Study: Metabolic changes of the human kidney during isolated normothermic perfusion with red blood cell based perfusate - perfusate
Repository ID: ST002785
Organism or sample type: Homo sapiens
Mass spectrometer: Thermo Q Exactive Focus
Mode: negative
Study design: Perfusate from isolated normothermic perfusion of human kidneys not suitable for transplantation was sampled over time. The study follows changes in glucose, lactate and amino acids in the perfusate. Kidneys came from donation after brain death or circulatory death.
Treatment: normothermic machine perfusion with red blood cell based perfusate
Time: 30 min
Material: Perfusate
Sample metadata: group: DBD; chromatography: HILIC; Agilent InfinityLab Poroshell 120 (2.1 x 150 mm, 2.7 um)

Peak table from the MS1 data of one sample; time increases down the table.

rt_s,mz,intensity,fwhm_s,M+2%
86,116.010,6.7e4,70,-
86,189.861,6.3e4,13,-
86,232.059,6.3e4,2,-
86,450.092,3.6e4,5,-
86,524.111,3.3e4,3,-
86,251.994,3.3e4,3,-
86,397.368,5.7e4,4,-
86,161.072,5.2e4,20,-
87,365.231,7.8e4,4,-
87,147.056,4.8e4,4,-
87,146.908,4.4e4,4,-
87,209.118,3.6e4,4,-
87,287.044,3.6e4,1,-
87,275.076,1.3e5,8,-
87,568.334,7.7e4,3,-
87,171.831,6.1e4,64,-
87,344.244,6.1e4,4,-
87,448.298,5.4e4,3,-
87,390.076,4.9e4,3,-
87,117.919,4.9e4,5,-
87,298.156,4.0e4,10,-
87,397.331,3.4e4,4,-
87,167.836,1.2e5,66,-
87,301.060,1.1e5,5,-
87,182.009,8.6e4,17,-
87,243.036,7.9e4,7,-
87,242.038,7.7e4,8,-
87,215.122,5.1e4,7,-
87,598.129,4.1e4,4,-
88,161.097,2.4e5,6,-
88,233.155,2.2e5,18,-
88,325.238,1.2e5,4,-
88,172.991,1.1e5,10,-
88,324.052,7.9e4,18,-
88,246.075,7.9e4,2,-
88,257.939,7.3e4,70,-
88,359.083,7.1e4,3,-
88,394.867,6.7e4,3,-
88,399.220,6.1e4,4,-
88,333.131,5.3e4,70,-
88,338.999,4.9e4,12,-
88,433.066,3.9e4,5,-
88,561.488,2.4e5,3,-
88,301.022,2.4e5,4,-
88,363.251,2.3e5,5,-
88,226.181,2.3e5,5,-
88,445.085,2.0e5,10,-
88,431.087,1.8e5,9,-
88,295.264,1.7e5,5,-
88,126.905,1.6e5,14,-
88,274.039,1.5e5,6,-
88,339.253,1.4e5,4,-
88,381.173,1.3e5,4,-
88,169.834,1.2e5,64,-
88,317.224,9.9e4,3,-
88,251.092,9.3e4,4,-
88,175.124,8.6e4,73,-
88,507.030,7.9e4,5,-
88,383.189,7.6e4,3,-
88,417.322,7.0e4,6,-
88,449.312,6.6e4,3,-
88,433.102,6.4e4,2,-
88,463.094,6.2e4,2,-
88,323.019,5.6e4,3,-
88,489.277,5.4e4,4,-
88,445.138,5.0e4,4,-
88,329.239,4.7e4,4,-
88,286.202,3.1e5,5,-
88,315.058,2.7e5,5,-
88,565.520,2.5e5,3,-
88,329.269,2.2e5,4,-
88,298.046,2.1e5,6,-
88,331.264,2.0e5,7,-
88,389.076,2.0e5,5,-
88,387.097,1.9e5,5,32
88,359.047,1.6e5,5,-
88,447.296,1.6e5,4,-
88,559.472,1.4e5,3,-
88,521.082,1.2e5,4,-
88,328.257,1.1e5,5,-
88,297.280,1.0e5,4,-
88,521.315,1.0e5,3,-
88,212.002,9.1e4,4,-
88,389.290,8.4e4,11,-
88,317.036,8.3e4,2,-
88,164.091,8.2e4,15,-
88,411.384,8.2e4,5,-
88,330.918,8.1e4,4,-
88,181.036,7.9e4,4,-
88,150.075,7.3e4,5,-
88,495.299,7.2e4,1,-
88,235.120,6.9e4,70,-
88,125.061,6.8e4,9,-
88,276.932,6.5e4,6,-
88,226.066,6.3e4,6,-
88,232.993,6.0e4,14,-
88,198.954,5.9e4,53,-
88,188.986,5.4e4,9,-
88,391.072,5.2e4,5,-
88,128.950,4.6e4,7,-
89,539.505,2.2e5,3,-
89,421.281,1.3e5,3,-
89,341.249,1.3e5,4,-
89,337.311,1.2e5,6,-
89,380.032,1.2e5,4,-
89,216.880,1.1e5,48,-
89,357.937,9.0e4,4,-
89,314.990,8.9e4,5,-
89,302.242,8.9e4,3,-
89,275.202,8.7e4,3,-
89,169.050,8.5e4,12,-
89,119.947,7.9e4,62,-
89,449.043,7.8e4,4,-
89,180.078,5.4e4,72,-
89,358.057,5.1e4,12,-
89,535.472,2.8e5,3,-
89,374.044,2.3e5,5,-
89,349.204,1.4e5,2,-
89,162.056,1.1e5,11,-
89,357.013,1.1e5,4,-
89,136.040,6.9e4,2,-
89,454.051,6.2e4,7,-
89,300.025,3.1e5,4,-
89,206.090,2.0e5,6,-
89,251.202,1.8e5,3,-
89,509.457,1.7e5,2,-
89,375.041,1.7e5,5,-
89,317.054,1.7e5,3,-
89,377.003,1.6e5,2,-
89,349.352,1.4e5,2,-
89,365.267,1.3e5,4,-
89,195.139,1.1e5,3,-
89,182.046,1.1e5,8,-
89,211.134,1.1e5,7,-
89,361.235,1.0e5,5,-
89,542.318,1.0e5,2,-
89,431.032,9.4e4,5,-
89,533.456,9.2e4,1,-
89,358.992,8.3e4,5,-
89,319.152,7.8e4,9,-
89,152.986,7.2e4,7,-
89,150.009,5.7e4,5,-
90,301.005,2.4e5,3,-
90,509.605,2.1e5,1,-
90,508.743,2.0e5,2,-
90,110.976,1.9e5,5,-
90,249.186,1.9e5,2,-
90,538.642,1.8e5,2,-
90,534.611,1.6e5,1,-
90,375.024,1.6e5,5,-
90,312.379,1.2e5,2,-
90,420.418,1.2e5,1,-
90,433.012,1.1e5,4,-
90,247.170,1.0e5,1,-
90,299.222,1.0e5,2,-
90,452.008,1.0e5,11,-
90,335.367,9.1e4,1,-
90,373.063,9.1e4,6,-
90,439.379,8.0e4,4,-
90,137.024,7.6e4,10,-
90,155.071,7.3e4,6,-
90,270.399,6.7e4,1,-
90,336.374,3.1e5,2,-
90,356.171,3.1e5,2,-
90,223.170,2.9e5,2,-
90,243.196,2.8e5,2,-
90,539.431,2.7e5,2,-
90,467.374,2.7e5,2,-
90,213.149,2.6e5,2,-
90,197.154,2.5e5,2,-
90,215.165,2.5e5,2,-
90,213.186,2.5e5,2,-
90,445.332,2.3e5,2,-
90,238.343,2.3e5,2,-
90,311.222,2.3e5,2,-
90,248.080,2.0e5,2,-
90,287.222,2.0e5,2,-
90,309.172,1.9e5,6,-
90,295.227,1.8e5,2,-
90,249.113,1.7e5,2,-
90,537.415,1.6e5,2,-
90,447.348,1.6e5,2,-
90,447.134,1.5e5,2,-
90,222.315,1.5e5,1,-
90,138.019,1.5e5,20,-
90,465.359,1.5e5,2,-
90,221.154,1.4e5,1,-
90,449.363,1.4e5,2,-
90,439.343,1.4e5,1,-
90,463.342,1.3e5,2,-
90,425.363,1.3e5,2,-
90,239.165,1.2e5,2,-
90,302.984,1.2e5,2,-
90,169.087,1.2e5,6,-
90,495.406,1.2e5,1,-
90,226.007,1.1e5,7,-
90,591.461,1.1e5,2,-
90,299.369,1.1e5,2,-
90,517.389,1.0e5,2,-
90,329.233,1.0e5,2,-
90,511.400,9.7e4,1,-
90,167.107,9.5e4,4,-
90,573.451,9.4e4,2,-
90,519.405,9.3e4,2,-
90,521.421,8.6e4,1,-
90,575.468,8.5e4,2,-
90,201.149,8.4e4,2,-
90,319.229,8.4e4,4,-
90,548.181,8.0e4,2,-
90,155.108,7.8e4,2,-
90,319.140,7.8e4,2,-
90,343.212,7.6e4,2,-
90,147.066,7.4e4,13,-
90,437.327,7.1e4,2,-
90,491.374,7.0e4,1,-
90,185.082,7.0e4,8,-
90,555.153,5.8e4,12,-
90,191.108,4.8e4,18,-
90,328.133,1.6e5,2,-
90,221.082,1.5e5,5,-
90,287.082,1.3e5,13,-
90,244.137,1.2e5,2,-
90,183.139,1.1e5,2,-
90,308.060,8.6e4,10,-
90,143.071,8.5e4,5,-
90,577.482,7.2e4,2,-
90,250.343,6.7e4,2,-
90,122.033,6.3e4,17,-
90,217.098,5.8e4,2,-
90,242.176,5.7e4,2,-
91,76.970,4.8e4,5,-
91,168.050,4.3e4,13,-
91,75.009,8.9e4,10,-
91,370.060,8.6e4,15,-
92,145.098,3.2e4,10,-
92,166.983,2.9e5,87,-
92,227.041,9.2e4,6,-
92,96.976,7.3e4,8,-
92,156.012,3.9e4,29,-
92,240.096,3.7e4,3,-
92,226.128,3.6e4,5,-
92,336.327,3.6e4,3,-
92,167.020,2.6e5,6,-
92,150.056,1.3e5,12,-
92,173.019,9.9e4,20,-
92,183.015,7.7e4,8,-
92,146.908,7.1e4,12,-
92,95.980,5.5e4,9,-
92,306.013,4.8e4,10,-
92,178.051,4.6e4,9,-
92,152.043,4.0e4,6,-
93,268.166,1.5e5,4,-
93,288.074,1.4e5,14,-
93,185.045,5.3e4,4,-
93,163.008,3.8e4,24,-
93,119.000,3.7e4,22,-
93,133.992,3.4e4,14,-
93,164.035,3.4e4,16,-
93,142.095,1.1e5,3,-
93,123.012,6.9e4,7,-
93,417.159,5.0e4,4,-
93,204.132,3.9e4,2,-
93,136.991,3.3e4,15,-
93,169.017,2.7e5,26,-
93,239.033,4.5e4,9,-
93,233.039,4.0e4,1,-
93,189.113,3.4e4,11,-
93,149.944,3.4e4,11,-
93,438.138,3.3e4,2,-
93,186.121,3.2e4,2,-
94,332.083,9.5e4,19,-
94,235.036,5.8e4,15,-
94,127.897,4.0e4,16,-
94,139.113,3.8e4,2,-
94,331.162,1.2e5,4,-
94,319.212,7.3e4,1,-
94,173.072,6.7e4,27,-
94,214.047,4.2e4,14,-
94,184.994,3.2e4,3,-
94,234.976,2.6e5,18,-
94,236.971,1.2e5,16,-
94,364.056,5.6e4,12,-
94,446.189,4.3e4,2,-
94,127.040,3.7e4,16,-
95,133.050,3.1e5,15,-
95,101.024,1.3e5,21,-
95,247.990,1.1e5,12,-
95,123.989,7.7e4,19,-
95,428.103,6.9e4,14,-
95,85.029,5.4e4,23,-
95,98.972,4.6e4,7,-
95,123.027,4.0e4,8,-
95,123.022,3.7e4,13,-
95,155.874,2.9e5,16,-
95,157.872,1.5e5,16,-
95,368.081,1.5e5,15,-
95,99.006,1.3e5,15,-
95,304.078,5.6e4,14,-
95,164.056,4.8e4,17,-
95,83.025,4.8e4,13,-
95,147.004,4.7e4,14,-
95,103.040,1.7e5,17,-
95,147.946,6.2e4,12,-
95,235.953,5.0e4,13,-
95,169.025,4.1e4,10,-
95,114.020,4.0e4,17,-
95,153.992,3.6e4,18,-
95,344.037,3.2e4,3,-
96,113.022,1.3e5,15,-
96,125.900,1.0e5,6,-
96,137.036,1.0e5,18,-
96,244.897,7.3e4,10,-
96,173.009,5.4e4,12,-
96,232.979,4.1e4,12,-
96,171.831,3.6e4,4,-
97,181.009,7.3e4,13,-
97,143.035,3.8e4,21,-
97,392.042,3.5e4,11,-
97,180.813,1.1e5,13,-
97,101.981,3.5e4,13,-
98,225.111,1.6e5,5,-
98,416.156,2.7e5,3,-
98,125.900,7.3e4,4,-
98,268.031,5.3e4,7,-
98,299.045,2.0e5,4,-
98,399.166,6.8e4,4,-
98,329.232,4.8e4,4,-
98,300.094,4.1e4,17,-
98,179.918,3.7e4,9,-
98,204.132,3.3e4,15,-
98,351.220,3.2e4,6,-
99,178.815,2.3e5,13,-
99,129.019,2.0e5,21,-
99,176.817,1.4e5,14,-
99,446.188,7.3e4,4,-
99,319.139,6.7e4,4,-
99,139.113,6.4e4,4,-
99,244.119,3.9e4,3,-
99,233.039,3.2e4,2,-
99,319.212,2.4e5,3,-
99,145.087,4.9e4,8,-
99,213.110,4.4e4,4,-
99,255.090,3.9e4,9,-
99,198.113,3.7e4,5,-
99,311.222,3.7e4,8,-
99,242.176,2.9e5,4,-
99,259.028,1.3e5,8,-
99,235.973,1.0e5,16,-
99,360.115,8.9e4,17,-
99,201.113,8.8e4,6,-
99,130.087,7.7e4,25,-
99,223.020,5.8e4,13,-
99,244.080,3.9e4,4,-
99,243.135,3.8e4,18,-
99,153.055,3.3e4,7,-
99,188.075,3.3e4,4,-
99,283.078,3.2e4,2,-
100,174.059,7.4e4,4,-
100,180.999,5.5e4,13,-
100,156.991,2.3e5,23,-
101,121.039,1.1e5,27,-
101,217.878,1.0e5,6,-
101,292.115,4.1e4,17,-
101,140.919,3.5e4,16,-
102,159.157,6.3e4,3,-
102,127.001,1.9e5,20,-
102,92.034,9.3e4,35,-
102,219.875,3.8e4,10,-
102,144.866,3.3e4,8,-
102,143.991,3.2e4,13,-
103,192.856,1.3e5,7,-
103,159.050,5.3e4,4,-
103,190.859,1.8e5,7,-
103,105.019,5.8e4,13,-
103,254.015,3.7e4,10,-
103,247.892,7.7e4,5,-
103,148.970,3.3e4,19,-
104,230.869,3.7e4,8,-
104,200.858,3.3e4,7,-
105,220.873,9.5e4,6,-
105,344.037,5.4e4,6,-
105,214.022,5.1e4,17,-
105,136.863,1.6e5,22,-
105,115.004,2.1e5,20,-
105,180.842,7.2e4,13,-
105,178.844,7.0e4,13,-
105,135.047,7.0e4,19,-
105,125.900,6.8e4,8,-
105,235.809,3.6e4,6,-
106,195.851,4.8e4,5,-
106,193.854,2.0e5,8,-
106,169.834,1.9e5,10,-
106,167.837,1.6e5,11,-
106,229.119,7.8e4,13,-
106,173.829,3.6e4,9,-
106,171.831,1.0e5,10,-
106,105.019,5.4e4,19,-
106,143.868,5.4e4,6,-
106,407.033,5.3e4,12,-
107,209.949,3.8e4,8,-
